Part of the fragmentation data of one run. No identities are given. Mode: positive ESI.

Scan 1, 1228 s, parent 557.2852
BEGIN PEAKS
71.0493 [98]
79.0535 [461]
83.0484 [401]
93.0693 [787]
107.0488 [122]
107.0861 [281]
121.1014 [672]
131.0852 [107]
147.0794 [123]
149.0964 [999]
150.0974 [109]
203.0657 [105]
221.0817 [288]
313.1827 [275]
314.1786 [83]
331.1890 [292]
373.2012 [126]
479.2709 [115]
END PEAKS

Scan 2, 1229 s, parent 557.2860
BEGIN PEAKS
69.0320 [90]
71.0490 [131]
79.0539 [533]
83.0492 [241]
93.0702 [678]
107.0510 [110]
107.0837 [288]
121.1002 [734]
122.1042 [76]
131.0852 [121]
147.0804 [147]
149.0957 [999]
150.1008 [134]
221.0804 [342]
313.1772 [338]
331.1860 [209]
373.1964 [134]
479.2752 [129]
END PEAKS

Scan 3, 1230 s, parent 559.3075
BEGIN PEAKS
71.0479 [161]
79.0532 [466]
83.0481 [215]
91.0555 [97]
93.0701 [597]
107.0481 [116]
107.0848 [303]
121.1002 [507]
122.1025 [126]
149.0958 [999]
150.0969 [271]
221.0783 [307]
222.0815 [182]
257.1268 [99]
313.1784 [436]
314.1805 [181]
331.1915 [222]
373.2000 [156]
END PEAKS

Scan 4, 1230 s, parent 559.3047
BEGIN PEAKS
79.0533 [373]
83.0477 [241]
93.0687 [540]
107.0848 [402]
109.1015 [164]
121.1010 [584]
133.1010 [165]
149.0956 [931]
150.0988 [196]
151.1079 [214]
203.0746 [189]
221.0820 [697]
257.1144 [206]
313.1794 [999]
331.1888 [332]
373.1964 [269]
391.2106 [166]
481.2884 [289]
END PEAKS

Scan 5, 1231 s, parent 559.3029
BEGIN PEAKS
79.0541 [156]
93.0683 [269]
109.1006 [141]
121.1010 [173]
133.1010 [211]
149.0948 [718]
151.1133 [175]
203.0703 [231]
207.0612 [151]
221.0805 [757]
287.2006 [144]
313.1793 [999]
314.1850 [195]
331.1917 [495]
371.1859 [139]
373.1995 [220]
463.2792 [140]
481.2940 [291]
END PEAKS

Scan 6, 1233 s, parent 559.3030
BEGIN PEAKS
109.0991 [174]
133.1006 [159]
149.0963 [292]
151.1112 [352]
177.0892 [115]
203.0687 [261]
221.0809 [663]
222.0844 [115]
257.1093 [134]
313.1793 [999]
314.1807 [192]
331.1871 [486]
371.1877 [163]
373.1953 [371]
374.2065 [111]
463.2729 [155]
481.2929 [359]
482.2983 [113]
END PEAKS

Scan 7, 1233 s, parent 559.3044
BEGIN PEAKS
107.0867 [115]
109.1014 [150]
133.0999 [179]
149.0954 [228]
151.1111 [280]
203.0679 [242]
207.0647 [117]
221.0802 [724]
222.0876 [139]
313.1784 [999]
314.1860 [270]
331.1890 [517]
353.1758 [122]
371.1830 [190]
373.1997 [309]
463.2829 [152]
481.2918 [370]
482.3007 [116]
END PEAKS

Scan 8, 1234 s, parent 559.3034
BEGIN PEAKS
107.0856 [147]
109.1012 [220]
133.1031 [170]
149.0966 [224]
151.1116 [289]
169.1221 [119]
177.0920 [127]
203.0692 [253]
207.0629 [106]
221.0815 [695]
313.1799 [999]
314.1845 [232]
331.1884 [405]
371.1866 [129]
373.2004 [280]
374.2033 [112]
463.2851 [113]
481.2932 [357]
END PEAKS

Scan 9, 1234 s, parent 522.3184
BEGIN PEAKS
69.0898 [32]
184.0500 [31]
193.0829 [102]
217.0862 [44]
231.1092 [59]
245.1284 [33]
301.1781 [179]
301.2486 [40]
302.1798 [52]
445.2909 [999]
446.2952 [249]
END PEAKS

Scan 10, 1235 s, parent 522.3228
BEGIN PEAKS
109.0988 [77]
121.0916 [49]
146.1574 [38]
193.0847 [108]
217.0856 [33]
245.1167 [65]
255.1731 [41]
283.1646 [35]
301.1816 [222]
313.1707 [35]
319.1841 [59]
445.2910 [999]
445.4313 [53]
446.3025 [380]
447.2956 [43]
END PEAKS

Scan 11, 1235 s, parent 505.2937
BEGIN PEAKS
109.0996 [333]
141.0863 [57]
161.1295 [64]
193.0834 [196]
203.1801 [67]
205.0913 [94]
231.1042 [113]
246.7631 [59]
255.1747 [59]
271.2007 [59]
283.1587 [62]
301.1831 [442]
302.1830 [94]
319.1823 [82]
319.2097 [84]
445.2914 [999]
446.2984 [333]
447.3221 [64]
END PEAKS

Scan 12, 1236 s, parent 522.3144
BEGIN PEAKS
69.0650 [51]
83.0831 [48]
109.1003 [61]
176.1469 [42]
193.0816 [112]
281.9920 [36]
301.1833 [130]
302.1835 [36]
313.1778 [36]
319.1862 [37]
391.2104 [48]
443.2511 [48]
445.2936 [999]
446.3023 [283]
446.3700 [78]
447.2949 [94]
END PEAKS

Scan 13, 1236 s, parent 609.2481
BEGIN PEAKS
219.1892 [379]
531.2132 [351]
591.2713 [802]
592.2576 [999]
592.3344 [291]
END PEAKS

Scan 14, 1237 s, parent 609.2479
BEGIN PEAKS
161.1308 [212]
191.1395 [216]
531.2279 [346]
549.2292 [254]
591.2557 [999]
592.2787 [271]
592.3340 [387]
END PEAKS

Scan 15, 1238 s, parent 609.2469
BEGIN PEAKS
110.1174 [133]
407.2306 [173]
531.2342 [176]
550.6771 [135]
559.2383 [162]
577.2823 [141]
591.2617 [999]
591.3723 [162]
592.2563 [241]
END PEAKS

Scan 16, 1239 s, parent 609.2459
BEGIN PEAKS
330.2564 [100]
477.3041 [84]
515.3772 [110]
531.2468 [176]
533.2586 [90]
549.2324 [129]
550.2616 [150]
591.2612 [999]
592.2585 [310]
593.2551 [95]
END PEAKS

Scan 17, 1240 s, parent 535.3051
BEGIN PEAKS
109.1003 [665]
127.1107 [136]
203.0727 [149]
205.0852 [261]
207.0655 [144]
221.0803 [712]
222.0823 [164]
297.1822 [149]
313.1762 [999]
314.1819 [184]
315.1861 [153]
331.1895 [746]
332.1930 [242]
373.2053 [608]
374.1972 [150]
391.2053 [374]
457.2924 [393]
458.3042 [210]
END PEAKS

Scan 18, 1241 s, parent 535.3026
BEGIN PEAKS
109.1004 [753]
127.1081 [147]
203.0654 [166]
207.0647 [193]
221.0802 [922]
222.0800 [128]
257.1156 [207]
287.1950 [197]
313.1785 [999]
314.1830 [280]
331.1911 [828]
332.1894 [238]
373.1983 [622]
374.2006 [217]
375.2158 [114]
391.2090 [325]
457.2922 [583]
458.3010 [142]
END PEAKS

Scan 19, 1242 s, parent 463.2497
BEGIN PEAKS
135.1125 [72]
149.0816 [58]
303.1967 [94]
328.1626 [58]
329.1707 [136]
347.1787 [105]
443.3426 [55]
444.2616 [53]
445.2575 [999]
446.2637 [228]
447.2832 [75]
END PEAKS

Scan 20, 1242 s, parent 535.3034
BEGIN PEAKS
109.1001 [760]
127.1111 [103]
203.0681 [168]
207.0649 [115]
219.0665 [106]
221.0803 [945]
222.0858 [141]
247.0916 [125]
257.1178 [144]
313.1800 [999]
314.1929 [156]
331.1866 [745]
332.1942 [164]
373.1975 [558]
374.2027 [196]
391.2070 [267]
457.2913 [384]
458.2908 [176]
END PEAKS

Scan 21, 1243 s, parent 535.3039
BEGIN PEAKS
109.1021 [732]
110.1026 [140]
203.0684 [223]
207.0655 [162]
221.0803 [782]
222.0848 [143]
247.0928 [123]
257.1309 [123]
313.1797 [999]
314.1884 [230]
331.1911 [699]
332.1933 [192]
373.2040 [560]
374.2040 [125]
391.2129 [262]
392.2204 [106]
457.2922 [563]
458.3091 [161]
END PEAKS

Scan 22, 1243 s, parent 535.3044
BEGIN PEAKS
67.0550 [111]
109.1007 [843]
127.1115 [120]
203.0699 [139]
207.0629 [198]
221.0805 [915]
222.0866 [151]
257.1187 [170]
313.1797 [999]
314.1805 [220]
331.1879 [702]
332.1868 [287]
373.1978 [666]
374.2016 [212]
391.2190 [279]
457.3008 [538]
458.2867 [133]
499.2957 [134]
END PEAKS

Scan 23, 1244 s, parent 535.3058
BEGIN PEAKS
109.1012 [940]
203.0704 [169]
205.0820 [104]
207.0595 [167]
221.0813 [736]
222.0869 [132]
275.1306 [116]
313.1776 [999]
314.1783 [303]
331.1900 [642]
332.1891 [159]
373.1970 [602]
374.2085 [132]
391.2021 [397]
457.2932 [503]
458.3102 [217]
475.3156 [102]
517.2997 [104]
END PEAKS

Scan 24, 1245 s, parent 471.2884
BEGIN PEAKS
69.0334 [52]
97.0651 [44]
107.0854 [65]
109.1006 [177]
110.1078 [52]
133.1000 [122]
151.1085 [103]
159.1256 [48]
193.0826 [396]
205.0819 [50]
213.0893 [44]
233.1222 [50]
301.1777 [104]
302.1931 [84]
303.1934 [999]
304.1990 [192]
317.2154 [81]
469.2949 [80]
END PEAKS

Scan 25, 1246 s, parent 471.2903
BEGIN PEAKS
67.0536 [115]
69.0690 [77]
93.0717 [69]
107.0835 [81]
109.0998 [324]
133.1023 [220]
145.0637 [73]
151.1122 [199]
191.0706 [87]
193.0853 [430]
194.0890 [82]
219.0977 [73]
301.1820 [219]
302.1734 [96]
303.1961 [999]
304.2040 [256]
315.1928 [87]
469.2976 [122]
END PEAKS

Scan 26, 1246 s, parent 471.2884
BEGIN PEAKS
67.0531 [104]
107.0870 [72]
109.0986 [216]
133.1002 [179]
151.1122 [143]
193.0840 [532]
194.0991 [115]
217.0804 [78]
231.0994 [75]
247.1268 [70]
283.1636 [80]
283.2156 [93]
301.1774 [181]
302.1838 [110]
303.1944 [999]
304.1993 [222]
315.1914 [116]
469.2898 [64]
END PEAKS

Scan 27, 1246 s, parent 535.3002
BEGIN PEAKS
109.1028 [223]
127.1110 [406]
203.0681 [146]
207.0622 [115]
221.0788 [933]
222.0823 [109]
257.1158 [168]
287.1975 [73]
313.1776 [999]
314.1801 [207]
331.1874 [644]
332.1867 [224]
373.1976 [628]
374.1980 [132]
391.2091 [245]
457.2935 [405]
458.2951 [151]
517.3251 [69]
END PEAKS

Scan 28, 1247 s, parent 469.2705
BEGIN PEAKS
81.0658 [106]
107.0854 [121]
109.1010 [460]
133.1182 [199]
149.0932 [181]
151.1113 [188]
175.0760 [94]
193.0861 [586]
205.0869 [114]
217.0919 [106]
231.0991 [159]
233.1331 [120]
301.1766 [373]
302.1815 [232]
303.1930 [999]
304.1956 [156]
315.1921 [97]
453.2945 [78]
END PEAKS

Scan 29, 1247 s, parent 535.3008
BEGIN PEAKS
109.0998 [161]
127.1114 [462]
203.0685 [194]
205.0829 [113]
207.0660 [164]
221.0801 [999]
222.0903 [106]
257.1157 [138]
313.1774 [936]
314.1852 [208]
331.1881 [832]
332.1949 [130]
373.1978 [584]
374.1986 [136]
391.2101 [243]
457.2917 [460]
458.2985 [150]
517.3110 [103]
END PEAKS

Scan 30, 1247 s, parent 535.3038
BEGIN PEAKS
109.1005 [99]
127.1108 [462]
203.0703 [140]
207.0647 [146]
221.0798 [852]
222.0851 [89]
247.0948 [96]
257.1168 [121]
313.1781 [999]
314.1806 [278]
331.1882 [785]
332.1894 [198]
373.1994 [607]
374.2051 [135]
391.2102 [237]
457.2888 [456]
458.3054 [118]
517.3071 [73]
END PEAKS

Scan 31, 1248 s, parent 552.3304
BEGIN PEAKS
127.1115 [428]
221.0821 [652]
257.1156 [146]
271.1653 [130]
313.1753 [960]
314.1783 [254]
331.1893 [782]
332.1928 [343]
373.1975 [999]
374.1992 [335]
374.2546 [145]
391.2075 [496]
392.2119 [214]
457.2893 [669]
458.3006 [214]
473.2954 [137]
475.2852 [114]
517.3231 [432]
END PEAKS

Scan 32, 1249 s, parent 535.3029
BEGIN PEAKS
109.1017 [89]
127.1111 [439]
203.0696 [149]
207.0657 [141]
221.0801 [817]
222.0836 [107]
247.0925 [71]
257.1166 [142]
271.1628 [66]
313.1784 [999]
314.1809 [199]
331.1886 [725]
332.1933 [174]
373.1982 [619]
374.2026 [154]
391.2090 [242]
457.2935 [445]
458.2966 [156]
END PEAKS

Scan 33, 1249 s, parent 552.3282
BEGIN PEAKS
127.1101 [470]
203.0699 [127]
207.0605 [142]
221.0791 [803]
222.0805 [155]
313.1799 [999]
314.1811 [177]
331.1888 [615]
332.1918 [216]
373.2012 [955]
374.2066 [149]
391.2072 [432]
457.2879 [557]
458.3034 [195]
473.2995 [143]
475.3071 [162]
517.3134 [261]
518.3142 [177]
END PEAKS

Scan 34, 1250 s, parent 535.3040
BEGIN PEAKS
109.1004 [77]
127.1107 [457]
203.0693 [145]
207.0635 [132]
221.0798 [877]
222.0838 [89]
247.0942 [65]
257.1164 [125]
275.1258 [66]
313.1785 [999]
314.1815 [218]
331.1890 [747]
332.1938 [153]
373.1983 [616]
374.2036 [138]
391.2091 [259]
457.2904 [477]
458.2947 [141]
END PEAKS

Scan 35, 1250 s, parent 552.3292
BEGIN PEAKS
127.1130 [452]
207.0612 [120]
221.0797 [793]
222.0867 [123]
287.2051 [108]
313.1750 [842]
314.1795 [265]
331.1872 [748]
332.1952 [150]
373.2039 [999]
374.2057 [185]
391.2085 [641]
392.2066 [155]
457.2946 [495]
458.2946 [181]
475.2960 [108]
517.3201 [360]
518.3150 [122]
END PEAKS

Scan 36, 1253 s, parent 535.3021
BEGIN PEAKS
109.1000 [97]
127.1110 [550]
203.0715 [147]
207.0651 [135]
221.0805 [940]
222.0837 [112]
247.0963 [71]
257.1159 [184]
313.1782 [999]
314.1820 [196]
331.1882 [836]
332.1944 [182]
373.1990 [618]
374.2038 [137]
391.2094 [260]
392.2090 [72]
457.2942 [511]
458.2918 [145]
END PEAKS

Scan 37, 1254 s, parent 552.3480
BEGIN PEAKS
127.1115 [375]
221.0820 [841]
257.1122 [140]
295.1556 [132]
313.1766 [818]
314.1795 [199]
331.1895 [999]
332.1946 [172]
373.2015 [849]
374.2073 [204]
391.2074 [511]
392.2058 [152]
457.3021 [477]
458.2925 [146]
517.3092 [364]
517.3769 [200]
518.3040 [203]
535.3166 [161]
END PEAKS

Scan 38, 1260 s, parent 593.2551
BEGIN PEAKS
177.0863 [187]
591.2554 [999]
END PEAKS

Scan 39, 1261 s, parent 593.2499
BEGIN PEAKS
533.2372 [260]
591.2586 [999]
END PEAKS

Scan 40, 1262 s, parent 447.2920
BEGIN PEAKS
69.0660 [65]
109.1027 [227]
127.1147 [98]
145.1195 [172]
177.0836 [48]
187.0936 [56]
193.0822 [491]
194.0890 [67]
197.0974 [56]
205.0852 [71]
205.1199 [51]
217.0886 [57]
218.0983 [55]
231.1004 [60]
301.1841 [181]
303.1955 [999]
304.1996 [353]
319.1958 [65]
END PEAKS

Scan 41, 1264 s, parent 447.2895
BEGIN PEAKS
69.0682 [45]
81.0667 [35]
109.1000 [57]
127.1119 [80]
145.1250 [117]
175.0724 [33]
179.0687 [42]
193.0860 [414]
194.0902 [92]
205.0813 [60]
213.1228 [34]
245.1219 [35]
255.2022 [36]
301.1776 [104]
303.1941 [999]
304.1988 [249]
445.2930 [99]
END PEAKS

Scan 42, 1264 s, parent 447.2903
BEGIN PEAKS
89.0581 [39]
109.1004 [99]
127.1121 [90]
145.1215 [134]
179.0803 [31]
193.0880 [347]
194.0904 [48]
217.0862 [31]
285.1864 [46]
301.1818 [56]
303.1943 [999]
304.1986 [212]
305.2011 [52]
319.1938 [35]
445.2986 [61]
END PEAKS

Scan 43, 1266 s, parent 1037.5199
BEGIN PEAKS
593.2725 [999]
593.4318 [66]
594.2693 [338]
595.2642 [132]
595.3416 [42]
END PEAKS

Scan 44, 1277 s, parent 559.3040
BEGIN PEAKS
69.0729 [35]
81.0335 [137]
81.0699 [40]
83.0482 [59]
95.0477 [82]
107.0842 [47]
109.0970 [40]
133.0988 [89]
151.1104 [999]
152.1164 [117]
207.0661 [38]
221.0811 [70]
222.0829 [48]
313.1781 [122]
331.1913 [48]
373.2041 [76]
481.2927 [75]
482.3028 [32]
END PEAKS

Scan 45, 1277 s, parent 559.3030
BEGIN PEAKS
67.0548 [31]
69.0699 [61]
81.0322 [120]
81.0694 [30]
95.0473 [77]
151.1110 [999]
152.1129 [97]
221.0780 [108]
313.1845 [115]
314.1868 [48]
331.1912 [45]
373.1901 [56]
481.3074 [56]
482.2872 [49]
END PEAKS

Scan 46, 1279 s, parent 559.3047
BEGIN PEAKS
67.0532 [44]
69.0701 [54]
81.0337 [125]
81.0695 [38]
95.0484 [93]
109.0644 [32]
133.1010 [56]
151.1120 [999]
152.1170 [96]
203.0705 [34]
221.0797 [93]
313.1788 [106]
314.1831 [33]
331.1886 [65]
373.2033 [62]
481.2900 [59]
END PEAKS

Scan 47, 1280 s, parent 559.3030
BEGIN PEAKS
69.0702 [49]
81.0328 [98]
81.0700 [31]
83.0479 [37]
95.0496 [96]
133.1000 [35]
151.1114 [999]
152.1151 [127]
221.0810 [94]
313.1774 [118]
331.1859 [48]
373.2040 [44]
481.3007 [36]
END PEAKS

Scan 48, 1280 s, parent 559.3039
BEGIN PEAKS
67.0541 [34]
69.0701 [43]
81.0329 [97]
81.0685 [40]
95.0490 [93]
151.1109 [999]
152.1150 [109]
221.0794 [89]
313.1772 [105]
314.1809 [30]
331.1882 [65]
373.1989 [56]
481.2903 [56]
END PEAKS

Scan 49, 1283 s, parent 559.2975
BEGIN PEAKS
67.0537 [33]
69.0696 [58]
81.0330 [102]
83.0467 [30]
95.0490 [83]
133.1023 [32]
151.1110 [999]
152.1151 [115]
221.0820 [88]
313.1802 [91]
314.1840 [31]
331.1892 [60]
373.1995 [38]
481.2979 [58]
END PEAKS

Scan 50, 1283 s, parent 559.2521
BEGIN PEAKS
69.0696 [48]
81.0327 [125]
81.0691 [41]
95.0477 [114]
133.1010 [58]
151.1111 [999]
152.1145 [102]
221.0793 [101]
313.1777 [87]
331.1896 [82]
373.2029 [54]
481.2912 [59]
END PEAKS

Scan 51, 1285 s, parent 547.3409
BEGIN PEAKS
155.1470 [136]
187.0802 [92]
189.0898 [129]
191.0676 [182]
205.0875 [420]
227.1377 [113]
229.1507 [101]
241.1183 [218]
241.1568 [158]
255.1797 [125]
297.1834 [999]
298.1866 [257]
315.1953 [427]
316.2014 [84]
357.2051 [639]
358.2058 [209]
375.2149 [491]
376.2197 [91]
END PEAKS

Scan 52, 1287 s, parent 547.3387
BEGIN PEAKS
71.0862 [68]
95.0854 [105]
155.1413 [271]
205.0852 [403]
227.1386 [108]
229.1197 [100]
241.1245 [138]
241.1589 [149]
255.1590 [134]
259.1289 [92]
297.1853 [999]
298.1870 [183]
315.1983 [282]
316.1966 [92]
357.2043 [611]
358.2062 [147]
375.2148 [452]
376.2163 [101]
END PEAKS

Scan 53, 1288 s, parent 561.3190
BEGIN PEAKS
81.0331 [119]
135.1177 [120]
151.1107 [999]
152.1160 [100]
153.1288 [115]
203.0762 [175]
221.0785 [436]
222.0846 [138]
297.1868 [126]
313.1809 [571]
314.1802 [200]
315.1896 [121]
331.1866 [275]
357.2044 [224]
373.1982 [228]
375.2184 [151]
483.3100 [203]
484.3041 [104]
END PEAKS

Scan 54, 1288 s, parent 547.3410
BEGIN PEAKS
95.0854 [156]
155.1443 [261]
191.0685 [148]
203.0709 [70]
205.0856 [450]
227.1400 [133]
229.1255 [86]
231.1094 [78]
241.1228 [77]
241.1547 [180]
297.1834 [999]
298.1855 [186]
315.1970 [241]
316.2014 [73]
357.2033 [525]
358.2094 [196]
375.2149 [422]
376.2214 [107]
END PEAKS

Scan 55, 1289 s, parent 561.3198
BEGIN PEAKS
151.1117 [589]
152.1125 [114]
153.1247 [137]
203.0706 [208]
221.0808 [447]
297.1783 [125]
313.1773 [999]
314.1894 [193]
315.1984 [138]
331.1920 [412]
332.1923 [117]
357.2075 [178]
373.1990 [390]
374.2054 [145]
375.2228 [138]
391.2198 [125]
483.3116 [287]
484.3186 [111]
END PEAKS

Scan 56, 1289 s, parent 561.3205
BEGIN PEAKS
135.1177 [135]
151.1114 [286]
153.1286 [174]
203.0678 [288]
207.0680 [90]
217.0824 [96]
221.0812 [559]
287.1979 [193]
313.1789 [999]
314.1870 [260]
315.1874 [80]
331.1929 [390]
332.1914 [102]
373.1983 [360]
374.2089 [94]
391.2028 [107]
483.3072 [395]
484.3098 [152]
END PEAKS

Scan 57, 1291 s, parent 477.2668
BEGIN PEAKS
134.1145 [49]
219.0665 [90]
303.1943 [92]
329.1752 [68]
330.1897 [61]
347.1808 [108]
362.2250 [56]
459.2719 [999]
460.2722 [256]
461.2249 [62]
461.2861 [88]
END PEAKS

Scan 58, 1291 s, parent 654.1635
BEGIN PEAKS
594.1623 [999]
595.1794 [308]
595.3060 [64]
596.1578 [382]
597.1669 [143]
597.2332 [82]
END PEAKS

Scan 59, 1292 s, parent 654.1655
BEGIN PEAKS
594.1685 [999]
594.3694 [72]
594.9888 [39]
595.1685 [500]
596.1661 [485]
597.1885 [139]
END PEAKS

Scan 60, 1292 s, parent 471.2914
BEGIN PEAKS
69.0692 [96]
81.0323 [299]
81.0685 [200]
93.0685 [88]
95.0508 [110]
109.1044 [126]
123.1172 [119]
133.1010 [95]
151.1122 [999]
152.1159 [140]
169.1189 [191]
170.1272 [95]
193.0846 [219]
217.0876 [184]
231.1060 [190]
301.1784 [342]
302.1758 [107]
303.1949 [576]
END PEAKS

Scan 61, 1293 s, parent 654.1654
BEGIN PEAKS
521.1333 [49]
594.1667 [999]
595.1666 [335]
596.1631 [388]
597.1490 [74]
END PEAKS

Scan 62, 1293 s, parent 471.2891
BEGIN PEAKS
67.0533 [118]
69.0694 [109]
81.0330 [145]
81.0681 [101]
95.0478 [199]
109.1001 [115]
123.1137 [83]
151.1125 [999]
152.1167 [225]
169.1183 [250]
193.0830 [272]
218.0939 [100]
231.1031 [87]
301.1741 [299]
302.1806 [172]
303.1962 [629]
304.1967 [111]
469.2928 [110]
END PEAKS

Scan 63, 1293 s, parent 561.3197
BEGIN PEAKS
135.1165 [169]
151.1113 [553]
153.1284 [266]
171.1406 [135]
203.0682 [393]
207.0684 [111]
221.0782 [623]
287.1987 [149]
313.1787 [999]
314.1823 [196]
315.1953 [122]
331.1881 [385]
373.2029 [470]
374.2031 [161]
391.2152 [128]
465.2970 [115]
483.3087 [353]
543.3272 [105]
END PEAKS

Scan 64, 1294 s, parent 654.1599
BEGIN PEAKS
594.1647 [999]
595.1638 [332]
596.1667 [349]
597.1638 [54]
END PEAKS

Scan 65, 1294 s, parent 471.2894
BEGIN PEAKS
67.0555 [84]
69.0692 [67]
81.0328 [129]
81.0659 [81]
95.0491 [165]
109.1044 [82]
123.1179 [67]
133.1043 [74]
151.1120 [999]
152.1135 [120]
169.1211 [226]
193.0858 [183]
231.1058 [94]
301.1797 [225]
302.1791 [98]
303.1925 [552]
304.1994 [160]
471.2937 [72]
END PEAKS

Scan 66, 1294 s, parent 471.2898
BEGIN PEAKS
81.0352 [180]
81.0713 [76]
83.0461 [77]
95.0516 [106]
109.1012 [127]
123.1193 [76]
151.1108 [999]
152.1130 [146]
169.1205 [189]
179.0712 [77]
193.0863 [282]
217.0865 [158]
218.0826 [80]
231.0993 [87]
301.1804 [231]
302.1788 [155]
303.1933 [582]
304.1982 [173]
END PEAKS

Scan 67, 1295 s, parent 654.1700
BEGIN PEAKS
373.1749 [45]
581.1293 [41]
594.1691 [999]
595.1683 [308]
596.1623 [427]
596.3182 [48]
597.1720 [116]
END PEAKS

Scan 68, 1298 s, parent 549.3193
BEGIN PEAKS
71.0847 [154]
141.1269 [422]
203.0686 [134]
207.0642 [116]
221.0802 [893]
222.0856 [158]
247.0963 [107]
257.1168 [142]
287.2024 [107]
313.1793 [999]
314.1836 [216]
331.1877 [729]
332.1920 [150]
373.1992 [599]
374.1975 [149]
391.2108 [264]
471.3069 [458]
472.3143 [187]
END PEAKS

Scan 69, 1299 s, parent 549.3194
BEGIN PEAKS
141.1271 [523]
203.0710 [168]
207.0660 [116]
221.0799 [799]
222.0857 [97]
247.0988 [113]
257.1120 [107]
287.1987 [103]
295.1661 [102]
313.1783 [999]
314.1796 [188]
331.1901 [675]
332.1900 [220]
373.2005 [631]
374.2141 [129]
391.2103 [309]
471.3089 [411]
472.3158 [163]
END PEAKS

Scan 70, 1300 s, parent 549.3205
BEGIN PEAKS
71.0860 [101]
141.1277 [365]
203.0684 [144]
207.0625 [129]
219.0644 [76]
221.0798 [936]
247.0900 [87]
257.1161 [150]
287.1962 [79]
313.1773 [999]
314.1836 [159]
331.1883 [841]
332.1909 [167]
373.2003 [541]
374.2020 [132]
391.2090 [263]
471.3044 [480]
472.3108 [155]
END PEAKS

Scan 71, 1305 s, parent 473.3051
BEGIN PEAKS
67.0523 [75]
83.0530 [63]
83.0866 [63]
109.1044 [121]
135.1161 [268]
151.1143 [92]
153.1254 [190]
169.1106 [84]
193.0847 [467]
194.0874 [80]
231.0980 [68]
285.1847 [79]
301.1786 [209]
302.1767 [99]
303.1929 [999]
304.2035 [117]
471.3070 [150]
471.3707 [97]
END PEAKS

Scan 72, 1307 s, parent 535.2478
BEGIN PEAKS
260.1863 [999]
END PEAKS

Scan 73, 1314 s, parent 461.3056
BEGIN PEAKS
109.1000 [73]
123.0729 [51]
141.1444 [69]
142.1452 [52]
159.1378 [107]
193.0874 [412]
194.0929 [52]
205.1011 [49]
218.0872 [51]
231.0984 [54]
301.1785 [128]
302.1978 [52]
303.1968 [999]
304.2026 [222]
459.3062 [78]
END PEAKS

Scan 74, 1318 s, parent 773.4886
BEGIN PEAKS
91.0384 [67]
159.1073 [58]
161.1463 [98]
231.2029 [66]
241.1830 [58]
257.1841 [83]
259.2075 [210]
261.2300 [76]
333.2383 [105]
335.2526 [369]
336.2916 [61]
337.2583 [79]
395.3758 [62]
421.2847 [63]
611.4614 [999]
612.4695 [578]
613.4730 [148]
737.4967 [67]
END PEAKS

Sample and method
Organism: Eremophila lehmanniana
Mass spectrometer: micrOTOF-Q II
This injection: material: leaf extract; phylogenetic clade: h14; setting: southwestern temperate
Title: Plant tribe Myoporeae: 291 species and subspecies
